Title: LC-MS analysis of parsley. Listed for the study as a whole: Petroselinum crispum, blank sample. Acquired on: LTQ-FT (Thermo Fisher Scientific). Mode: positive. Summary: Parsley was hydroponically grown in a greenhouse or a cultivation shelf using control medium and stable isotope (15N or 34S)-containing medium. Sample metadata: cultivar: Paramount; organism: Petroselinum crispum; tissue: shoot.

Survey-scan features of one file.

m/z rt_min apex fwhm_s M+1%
496.2396 37.90 2.4e4 17 -
598.2706 37.96 4.2e4 13 -
492.2082 37.96 3.0e4 17 -
364.1963 37.96 2.7e4 24 -
347.1707 37.96 2.0e4 27 -
608.3306 38.02 2.0e5 12 32
601.2295 38.02 1.7e5 13 -
882.3971 38.02 1.4e5 19 -
527.2519 38.02 1.0e5 16 -
454.2276 38.02 7.0e4 20 -
485.2245 38.02 5.2e4 16 -
497.2218 38.02 2.4e4 19 -
545.2625 38.07 8.4e4 16 -
501.1602 38.07 4.8e4 51 27
403.1965 38.07 4.3e4 16 -
859.2236 38.07 3.5e4 41 -
456.0724 38.07 3.4e4 15 -
473.2376 38.07 2.9e4 29 -
519.1701 38.07 2.0e4 25 -
404.1006 38.07 1.6e4 15 -
801.2236 38.12 1.9e5 12 55
409.1835 38.12 1.8e5 15 -
209.1534 38.12 8.3e4 15 -
393.2094 38.12 6.6e4 15 -
387.1294 38.12 3.2e4 25 -
295.1022 38.17 1.7e5 21 -
673.2703 38.17 1.4e5 12 -
462.1983 38.17 1.4e5 18 25
448.2178 38.17 1.3e5 18 -
552.2278 38.17 1.2e5 12 -
427.1441 38.17 1.1e5 15 -
403.1597 38.17 1.1e5 18 -
799.2861 38.17 1.0e5 12 -
805.3134 38.17 9.0e4 15 -
441.1156 38.17 8.6e4 18 18
954.3825 38.17 7.1e4 12 43
937.3541 38.17 6.4e4 12 -
565.2129 38.17 5.9e4 15 -
843.2684 38.17 4.9e4 12 -
559.1841 38.17 4.7e4 12 -
425.1419 38.17 4.4e4 12 -
259.0812 38.17 4.1e4 15 -
464.2108 38.17 4.1e4 27 -
430.1190 38.17 3.3e4 18 -
404.1546 38.17 2.1e4 26 -
374.1447 38.21 6.0e4 19 -
464.2148 38.21 4.2e4 22 -
350.2174 38.21 3.4e4 16 -
456.2442 38.21 3.1e4 28 -
884.4120 38.26 1.1e5 16 37
434.2016 38.26 7.2e4 18 -
597.2792 38.26 3.8e4 16 -
632.2800 38.26 3.6e4 16 -
492.2474 38.26 3.5e4 16 -
346.1966 38.26 2.2e4 16 -
506.1840 38.26 1.6e4 21 -
465.2338 38.32 1.3e5 29 21
1054.2724 38.32 6.7e4 12 -
532.2226 38.32 5.6e4 17 -
425.1747 38.32 5.6e4 14 -
625.1762 38.32 4.7e4 29 -
476.2699 38.32 4.2e4 16 -
270.1913 38.32 3.3e4 17 -
716.2586 38.32 3.0e4 10 -
400.2178 38.32 2.4e4 17 -
256.1549 38.32 1.7e4 15 -
316.1013 38.39 1.0e5 14 -
876.3542 38.39 9.0e4 14 43
820.3400 38.39 7.5e4 12 40
314.1057 38.39 6.3e4 11 -
462.2566 38.39 5.9e4 17 -
337.1504 38.39 3.6e4 16 -
444.2449 38.39 3.5e4 13 -
756.3293 38.39 3.1e4 13 -
283.1175 38.39 2.8e4 16 -
355.1385 38.39 2.4e4 11 -
321.1544 38.39 2.1e4 31 -
315.1801 38.43 9.1e4 16 -
354.1760 38.43 8.1e4 24 -
518.2445 38.43 7.5e4 13 -
333.1905 38.43 7.1e4 27 -
798.3371 38.43 7.0e4 13 -
1000.5073 38.43 3.3e4 9 -
319.1393 38.43 2.3e4 13 -
279.1589 38.43 2.2e4 9 -
471.1508 38.43 2.0e4 13 -
368.2279 38.43 1.9e4 12 -
524.2036 38.43 1.9e4 11 -
447.2224 38.46 1.8e5 16 20
573.2762 38.46 6.0e4 12 -
922.4888 38.46 4.2e4 12 -
564.3005 38.46 3.6e4 12 -
860.4196 38.46 2.8e4 14 -
503.1900 38.46 2.2e4 9 -
627.1916 38.50 1.0e5 16 31
578.2475 38.50 6.6e4 16 -
881.4590 38.50 5.5e4 9 -
366.2131 38.50 3.0e4 32 -
481.1685 38.50 3.0e4 24 -
509.2254 38.50 1.9e4 16 -
407.0823 38.50 1.5e4 11 -
528.1927 38.53 1.1e5 20 -
454.2286 38.53 1.1e5 17 25
425.0929 38.53 7.8e4 20 -
644.2193 38.53 6.0e4 16 -
710.4171 38.53 4.2e4 13 -
767.3344 38.53 3.0e4 11 -
411.1841 38.53 3.0e4 25 -
536.1980 38.53 2.8e4 24 -
437.2022 38.53 2.5e4 24 -
503.3068 38.53 1.7e4 11 -
527.3059 38.53 1.6e4 24 -
611.1617 38.58 9.4e4 15 -
510.2186 38.58 6.5e4 13 -
339.0921 38.58 6.2e4 24 -
367.1965 38.58 5.2e4 19 -
808.3617 38.58 3.5e4 17 -
467.1537 38.58 2.7e4 9 -
461.1987 38.58 2.2e4 13 -
372.1648 38.58 2.0e4 17 -
536.2727 38.58 1.7e4 13 -
670.2317 38.65 5.9e4 15 -
348.2016 38.72 1.2e5 49 17
561.2188 38.72 7.0e4 29 -
462.1602 38.72 4.2e4 19 -
327.1073 38.72 4.0e4 21 -
554.1515 38.72 3.8e4 19 -
313.1651 38.72 2.6e4 95 -
338.1447 38.72 1.7e4 19 -
423.1625 38.78 1.6e5 23 -
427.1234 38.78 7.2e4 19 -
407.1891 38.78 6.1e4 19 -
497.2193 38.78 3.4e4 15 -
514.2535 38.78 2.0e4 11 -
389.1608 38.78 1.7e4 15 -
452.2128 38.84 2.0e5 19 21
417.1758 38.84 6.0e4 15 -
399.1658 38.84 2.0e4 19 -
554.2443 38.91 4.7e4 23 -
341.1381 38.91 4.7e4 23 -
380.1912 38.91 4.0e4 30 -
474.1716 38.91 3.6e4 15 -
377.1452 38.91 2.0e4 42 -
732.3437 38.91 1.9e4 27 -
309.1908 38.97 1.8e5 21 -
209.1536 38.97 1.1e5 16 -
652.3585 38.97 1.0e5 13 -
449.2378 38.97 6.9e4 13 26
714.1894 38.97 5.3e4 13 -
317.1957 38.97 5.0e4 16 -
718.2897 38.97 2.6e4 13 -
287.1859 38.97 2.4e4 22 -
404.2278 39.04 1.5e5 17 -
645.2567 39.04 9.8e4 17 -
547.2965 39.04 9.5e4 18 -
404.1550 39.04 8.4e4 22 -
595.1659 39.12 1.6e5 22 32
382.2072 39.12 1.2e5 22 14
385.2432 39.12 1.1e5 18 -
549.1238 39.12 1.1e5 22 -
365.1808 39.12 6.1e4 18 -
569.2787 39.12 6.0e4 13 -
466.2287 39.12 5.3e4 18 -
667.1534 39.12 4.4e4 22 -
542.2438 39.12 3.9e4 22 -
461.2009 39.12 2.7e4 18 -
259.0828 39.12 2.6e4 18 -
482.2597 39.19 1.6e5 22 -
389.2175 39.19 9.1e4 39 25
354.1760 39.19 8.7e4 22 -
450.1964 39.19 5.4e4 23 -
284.1703 39.19 5.1e4 23 -
456.2442 39.19 4.6e4 39 -
538.2852 39.19 4.6e4 22 -
337.1509 39.19 4.0e4 22 -
447.2226 39.19 3.9e4 30 -
283.1177 39.19 3.2e4 14 -
508.2076 39.19 2.5e4 23 -
507.2091 39.19 2.0e4 43 -
364.1960 39.19 1.6e4 55 -
451.1229 39.27 7.1e4 23 -
566.2072 39.27 6.7e4 23 -
501.1605 39.27 4.4e4 23 -
291.1259 39.27 3.9e4 18 -
570.2184 39.27 3.1e4 30 -
638.3593 39.34 2.0e5 18 -
372.2057 39.34 1.5e5 18 -
464.1384 39.34 1.4e5 13 -
521.2594 39.34 9.0e4 18 -
561.2187 39.34 7.8e4 13 -
309.1361 39.34 6.1e4 18 -
536.1989 39.34 3.8e4 18 -
576.2471 39.34 2.7e4 27 -
297.1698 39.34 1.6e4 23 -
726.4120 39.42 1.5e5 17 -
460.3111 39.42 1.4e5 17 -
483.2823 39.42 1.1e5 13 -
453.2098 39.42 8.6e4 17 -
371.2263 39.42 7.2e4 17 -
315.1799 39.42 7.1e4 22 -
536.2731 39.42 6.2e4 22 -
485.2248 39.42 3.3e4 18 -
500.1497 39.42 2.6e4 17 -
610.2322 39.42 2.5e4 31 -
437.2363 39.42 2.3e4 26 -
491.2124 39.49 5.3e4 22 -
438.1968 39.49 4.6e4 22 -
416.2116 39.49 3.9e4 17 -
374.1450 39.49 2.8e4 22 -
390.1404 39.49 2.5e4 17 -
521.2018 39.56 9.0e4 17 -
556.2387 39.56 6.9e4 19 -
450.1616 39.56 3.6e4 15 -
488.2705 39.56 2.4e4 15 -
225.0590 39.56 1.7e4 22 -
422.2023 39.63 7.5e4 17 -
243.1227 39.63 1.7e4 21 -
404.2280 39.70 1.8e5 17 23
790.4217 39.70 1.7e5 17 -
859.2140 39.70 1.7e5 17 43
432.2595 39.70 1.6e5 13 -
813.2067 39.70 8.3e4 13 41
369.1908 39.70 7.6e4 17 26
562.2696 39.70 7.2e4 17 -
425.1581 39.70 3.0e4 17 -
409.1846 39.70 2.7e4 30 -
912.4442 39.70 2.5e4 17 -
555.3403 39.70 2.2e4 22 -
631.2617 39.74 1.4e5 13 -
866.4396 39.74 1.2e5 13 42
681.1670 39.74 1.2e5 17 36
648.2874 39.74 1.1e5 13 30
613.2509 39.74 1.1e5 13 32
786.4118 39.74 1.0e5 13 -
519.2438 39.74 8.1e4 17 -
225.1485 39.74 5.5e4 17 -
442.2639 39.74 5.2e4 17 -
207.1380 39.74 5.1e4 17 -
472.2387 39.74 4.8e4 17 -
549.2582 39.74 1.7e4 31 -
445.2067 39.78 8.2e4 20 22
339.0924 39.78 7.5e4 37 -
483.1968 39.78 5.4e4 36 24
410.1658 39.78 4.8e4 23 -
295.1022 39.78 4.3e4 20 -
431.1541 39.78 3.4e4 12 -
501.1725 39.78 3.1e4 35 -
366.2124 39.78 3.1e4 32 -
550.3430 39.84 1.9e5 13 -
625.1762 39.84 1.2e5 15 -
479.2114 39.84 1.1e5 27 -
565.1184 39.84 6.8e4 17 -
546.2179 39.84 6.5e4 15 -
309.1908 39.84 5.5e4 17 -
465.2331 39.84 5.0e4 19 -
326.2176 39.84 4.3e4 13 -
393.1394 39.84 3.4e4 19 -
451.1233 39.84 2.4e4 52 -
425.0925 39.90 9.5e4 21 -
549.1242 39.90 5.9e4 17 -
615.3033 39.90 5.1e4 18 -
569.2816 39.90 5.0e4 17 -
499.2381 39.90 4.9e4 48 53
515.1402 39.90 3.7e4 15 -
533.1512 39.90 3.6e4 14 -
667.1544 39.90 3.6e4 18 -
516.2643 39.90 2.6e4 23 -
466.1947 39.90 2.2e4 23 -
456.2160 39.90 2.1e4 23 -
502.2944 39.90 2.1e4 36 -
407.0819 39.90 1.8e4 26 -
395.1500 39.96 1.0e5 23 -
379.1756 39.96 8.7e4 18 -
478.2284 39.96 6.3e4 27 -
357.1935 39.96 2.4e4 19 -
500.1755 40.02 8.5e4 19 -
496.2389 40.02 8.5e4 40 -
701.2652 40.02 3.8e4 15 -
199.9876 40.02 3.3e4 29 -
714.2602 40.08 9.0e4 16 -
451.2152 40.08 7.6e4 19 -
566.2816 40.08 2.8e4 16 -
536.2685 40.08 2.2e4 15 -
536.3231 40.08 1.7e4 19 -
314.2173 40.16 1.6e5 19 14
636.3802 40.16 1.1e5 16 -
591.3203 40.16 7.8e4 16 -
629.2795 40.16 7.5e4 16 -
297.1908 40.16 6.5e4 16 -
770.4376 40.16 6.3e4 12 -
476.2114 40.16 4.0e4 26 -
536.1804 40.16 3.7e4 23 -
717.2795 40.16 3.6e4 18 -
346.1491 40.16 2.5e4 18 -
352.1601 40.22 1.6e5 19 -
522.2185 40.22 1.6e5 18 22
441.2330 40.22 9.5e4 18 -
565.1201 40.22 8.9e4 18 -
485.1288 40.22 7.4e4 25 25
752.3131 40.22 3.7e4 22 -
231.1703 40.22 3.0e4 10 -
321.0815 40.22 2.0e4 22 -
614.2650 40.22 1.8e4 28 -
744.2005 40.22 1.8e4 13 -
682.3853 40.28 1.0e5 16 46
340.1030 40.28 8.1e4 20 -
459.6970 40.28 7.1e4 13 49
227.1642 40.28 4.0e4 16 -
436.2177 40.28 3.1e4 26 -
620.2736 40.28 2.1e4 13 -
434.2750 40.28 1.9e4 12 -
521.2568 40.28 1.8e4 18 -
511.2346 40.28 1.6e4 32 -
517.2291 40.33 7.8e4 12 -
443.2977 40.33 6.4e4 12 -
431.1549 40.33 5.7e4 16 -
356.1920 40.33 4.3e4 20 -
427.0868 40.33 3.3e4 20 -
417.1036 40.33 1.9e4 16 -
631.2599 40.38 1.0e5 16 31
447.2226 40.38 1.0e5 16 23
404.2284 40.38 5.5e4 16 -
613.2520 40.38 5.0e4 16 -
272.1128 40.38 4.3e4 20 -
502.1600 40.38 4.3e4 29 -
580.2998 40.38 4.0e4 20 -
527.2288 40.38 3.4e4 12 -
430.2644 40.38 3.2e4 22 -
648.2841 40.38 3.0e4 12 -
944.4713 40.38 2.8e4 14 -
333.1913 40.38 2.7e4 16 -
315.1804 40.38 2.7e4 16 -
285.1695 40.38 2.4e4 9 -
510.2900 40.38 2.0e4 16 -
432.2566 40.38 1.5e4 16 -
783.1610 40.43 1.5e5 16 -
390.1771 40.43 2.7e4 14 -
420.1136 40.43 2.1e4 25 -
400.2179 40.49 1.7e5 19 19
497.2358 40.49 1.1e5 16 -
570.2184 40.49 3.2e4 19 -
364.1969 40.49 3.1e4 25 -
504.3380 40.56 1.5e5 16 24
398.2019 40.56 1.1e5 16 31
813.2126 40.56 7.6e4 13 -
508.2061 40.56 6.6e4 16 -
461.2025 40.56 2.7e4 25 -
432.1864 40.56 2.6e4 16 -
219.1225 40.56 2.3e4 13 -
519.2423 40.56 2.0e4 25 -
885.4001 40.56 1.9e4 16 -
827.3354 40.56 1.6e4 16 -
499.2382 40.59 1.6e5 20 24
621.1818 40.59 1.0e5 16 -
627.1550 40.59 8.9e4 13 -
353.1624 40.59 7.4e4 16 -
516.2651 40.59 4.6e4 16 -
715.3770 40.59 3.3e4 25 -
335.1518 40.59 3.3e4 12 -
612.2495 40.59 3.0e4 48 -
393.1567 40.59 2.9e4 12 -
571.2235 40.65 2.0e5 22 26
384.2231 40.65 1.3e5 19 16
588.2502 40.65 9.3e4 19 25
390.1395 40.65 5.9e4 21 -
409.1291 40.65 5.9e4 15 -
430.1343 40.65 4.0e4 22 -
367.1959 40.65 3.9e4 15 -
683.3141 40.65 2.8e4 12 -
333.1188 40.65 2.4e4 22 -
532.2954 40.65 1.6e4 19 -
392.1573 40.65 1.6e4 19 -
433.1704 40.70 6.9e4 20 -
415.2532 40.70 6.6e4 15 -
468.2099 40.70 5.5e4 21 23
668.2759 40.70 3.8e4 15 -
420.1861 40.70 2.9e4 17 -
651.2484 40.70 2.6e4 46 40
507.2091 40.70 1.9e4 16 -
341.1382 40.76 1.4e5 15 20
594.3693 40.76 1.3e5 12 -
404.1189 40.76 1.2e5 22 18
562.1767 40.76 7.4e4 15 -
503.1910 40.76 7.2e4 18 21
413.1076 40.76 6.4e4 15 -
538.2139 40.76 4.9e4 28 -
460.2381 40.76 4.6e4 18 -
491.1814 40.76 3.2e4 12 -
359.1672 40.76 2.9e4 23 -
626.2324 40.76 2.0e4 12 -
757.2180 40.80 8.2e4 12 -
609.2016 40.80 4.3e4 15 -
606.2998 40.80 3.8e4 15 -
491.2238 40.80 3.1e4 15 -
591.1906 40.80 2.9e4 15 -
373.1282 40.80 2.6e4 22 -
447.2228 40.84 8.0e4 19 -
434.2013 40.84 7.5e4 16 -
267.1591 40.84 3.0e4 24 -
530.2100 40.84 2.8e4 24 -
